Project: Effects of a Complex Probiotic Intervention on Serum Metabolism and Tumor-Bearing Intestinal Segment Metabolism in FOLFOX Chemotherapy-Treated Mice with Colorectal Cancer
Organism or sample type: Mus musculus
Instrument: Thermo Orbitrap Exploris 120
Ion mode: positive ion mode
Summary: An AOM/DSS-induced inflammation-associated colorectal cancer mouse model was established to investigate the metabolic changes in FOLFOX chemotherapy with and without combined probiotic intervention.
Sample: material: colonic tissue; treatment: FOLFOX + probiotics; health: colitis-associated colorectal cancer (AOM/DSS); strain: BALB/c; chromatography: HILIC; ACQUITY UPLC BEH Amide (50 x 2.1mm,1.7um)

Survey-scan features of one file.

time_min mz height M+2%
0.43 556.529 3.9e5 -
0.43 496.420 2.7e5 -
0.43 100.075 2.5e5 -
0.43 813.503 2.4e5 -
0.43 729.561 2.3e5 -
0.44 205.118 1.8e6 -
0.44 89.071 9.2e5 -
0.44 400.251 3.8e5 -
0.44 83.083 2.5e5 -
0.44 142.035 2.4e5 -
0.45 279.137 2.0e6 -
0.45 246.242 2.0e6 -
0.45 149.074 1.5e6 -
0.45 796.583 1.5e6 -
0.45 286.310 1.5e6 -
0.45 301.118 1.2e6 -
0.45 89.060 8.6e5 -
0.45 722.555 7.9e5 -
0.45 314.208 7.9e5 -
0.45 535.034 7.3e5 -
0.45 334.142 6.5e5 -
0.45 793.554 6.2e5 -
0.45 189.052 5.9e5 -
0.45 133.086 5.8e5 -
0.45 738.532 5.8e5 -
0.45 276.170 5.2e5 -
0.45 146.060 5.2e5 -
0.45 373.243 4.3e5 -
0.45 206.066 4.0e5 -
0.45 317.092 3.8e5 -
0.45 771.568 3.7e5 -
0.45 288.199 3.7e5 -
0.45 509.286 2.8e5 -
0.45 224.076 2.7e5 -
0.46 261.131 2.9e6 -
0.46 277.104 2.5e6 -
0.46 173.078 1.7e6 -
0.46 124.052 1.6e6 -
0.46 336.167 1.5e6 -
0.46 91.056 1.4e6 -
0.46 338.260 1.3e6 -
0.46 168.123 9.3e5 -
0.46 283.128 9.1e5 -
0.46 218.092 6.6e5 -
0.46 437.302 6.1e5 -
0.46 395.108 5.4e5 -
0.46 76.075 4.5e5 -
0.46 173.092 4.2e5 -
0.46 340.259 4.1e5 -
0.46 134.098 4.1e5 -
0.46 80.049 3.6e5 -
0.46 308.160 3.0e5 -
0.46 143.081 2.6e5 -
0.46 775.603 2.3e5 -
0.47 212.237 1.0e6 -
0.47 102.055 7.9e5 -
0.47 321.130 6.3e5 -
0.47 122.081 5.5e5 -
0.47 290.171 5.1e5 -
0.47 305.156 4.8e5 -
0.47 158.165 3.3e5 -
0.47 836.542 2.0e5 -
0.48 130.086 1.0e6 -
0.48 131.118 8.4e5 -
0.48 328.321 7.6e5 -
0.48 328.232 6.9e5 -
0.48 411.287 5.6e5 -
0.48 318.147 4.4e5 -
0.48 286.139 4.3e5 -
0.48 238.165 4.2e5 -
0.48 156.102 3.6e5 -
0.48 135.044 3.0e5 -
0.48 418.247 2.3e5 -
0.49 290.269 2.2e6 -
0.49 246.152 1.8e6 -
0.49 218.211 1.3e6 -
0.49 171.149 1.2e6 -
0.49 235.128 1.0e6 -
0.49 349.207 6.5e5 -
0.49 214.155 6.4e5 -
0.49 149.071 5.9e5 -
0.49 304.150 4.7e5 -
0.49 346.310 3.8e5 -
0.49 88.050 2.7e5 -
0.49 137.046 2.6e5 -
0.49 494.566 2.4e5 -
0.49 456.344 2.4e5 -
0.49 122.071 2.2e5 -
0.50 274.176 1.6e6 -
0.50 227.175 1.5e6 -
0.50 323.069 1.5e6 -
0.50 581.239 1.2e6 -
0.50 171.055 8.8e5 -
0.50 155.081 8.6e5 -
0.50 327.201 7.7e5 -
0.50 129.066 6.9e5 -
0.50 317.211 6.3e5 -
0.50 352.248 5.5e5 -
0.50 250.956 5.4e5 -
0.50 234.982 5.0e5 -
0.50 515.314 4.2e5 -
0.50 368.353 3.7e5 -
0.50 113.071 3.4e5 -
0.50 252.269 2.8e5 -
0.50 372.258 2.8e5 -
0.50 101.071 2.5e5 -
0.50 120.102 2.4e5 -
0.50 429.372 2.1e5 -
0.50 319.226 2.1e5 -
0.50 466.534 1.9e5 -
0.51 298.274 2.5e6 -
0.51 280.263 1.3e6 -
0.51 380.279 1.1e6 -
0.51 86.060 1.0e6 -
0.51 229.154 4.6e5 -
0.51 128.143 3.3e5 -
0.51 81.045 3.2e5 -
0.51 365.157 3.0e5 -
0.51 152.070 2.7e5 -
0.51 84.081 2.7e5 -
0.51 478.197 2.3e5 -
0.51 462.272 2.0e5 -
0.53 296.135 1.2e6 -
0.53 337.085 1.2e6 -
0.53 342.336 4.6e5 -
0.53 136.062 3.9e5 -
0.53 140.118 3.9e5 -
0.53 296.099 3.3e5 -
0.53 178.971 3.1e5 -
0.53 409.183 2.8e5 -
0.53 97.039 2.6e5 -
0.53 137.071 2.2e5 -
0.54 486.503 1.8e6 -
0.54 716.565 1.7e6 -
0.54 110.071 1.2e6 -
0.54 792.553 9.6e5 -
0.54 550.341 4.4e5 -
0.54 130.159 3.4e5 -
0.54 103.131 3.4e5 -
0.54 330.202 3.4e5 -
0.54 232.136 3.4e5 -
0.54 70.029 3.3e5 -
0.54 276.155 3.0e5 -
0.54 292.133 2.9e5 -
0.54 104.992 2.9e5 -
0.54 371.227 2.2e5 -
0.55 242.284 2.9e6 -
0.55 432.280 2.8e6 -
0.55 201.123 2.6e6 -
0.55 88.112 1.8e6 -
0.55 426.321 1.5e6 -
0.55 370.258 1.5e6 -
0.55 175.144 1.5e6 -
0.55 165.051 1.2e6 -
0.55 145.097 1.1e6 -
0.55 181.028 7.5e5 -
0.55 140.002 6.5e5 -
0.55 246.144 5.6e5 -
0.55 335.222 4.9e5 -
0.55 115.050 4.8e5 -
0.55 87.055 4.7e5 -
0.55 183.061 2.6e5 -
0.55 126.102 2.3e5 -
0.56 476.306 2.4e6 -
0.56 86.952 2.4e6 -
0.56 884.613 1.9e6 -
0.56 90.178 1.9e6 -
0.56 840.587 1.7e6 -
0.56 85.175 1.5e6 -
0.56 87.064 1.0e6 -
0.56 260.160 9.3e5 -
0.56 88.076 6.1e5 -
0.56 102.055 5.9e5 -
0.56 87.512 5.3e5 -
0.56 199.999 3.7e5 -
0.57 89.843 2.9e6 -
0.57 88.290 2.4e6 -
0.57 788.557 2.2e6 -
0.57 92.845 1.8e6 -
0.57 87.842 1.7e6 -
0.57 408.362 1.7e6 -
0.57 85.287 1.7e6 -
0.57 88.066 1.6e6 -
0.57 89.619 1.4e6 -
0.57 520.332 1.2e6 -
0.57 850.668 1.2e6 -
0.57 804.592 1.2e6 -
0.57 800.555 1.0e6 -
0.58 89.955 2.1e6 -
0.58 824.613 1.8e6 -
0.58 90.066 1.7e6 -
0.58 764.558 1.6e6 -
0.58 846.539 1.6e6 -
0.58 92.510 1.6e6 -
0.58 90.290 1.4e6 -
0.58 88.401 1.1e6 -
0.58 872.554 1.0e6 -
0.58 221.113 9.6e5 -
0.58 762.543 8.7e5 -
0.58 83.394 6.8e5 -
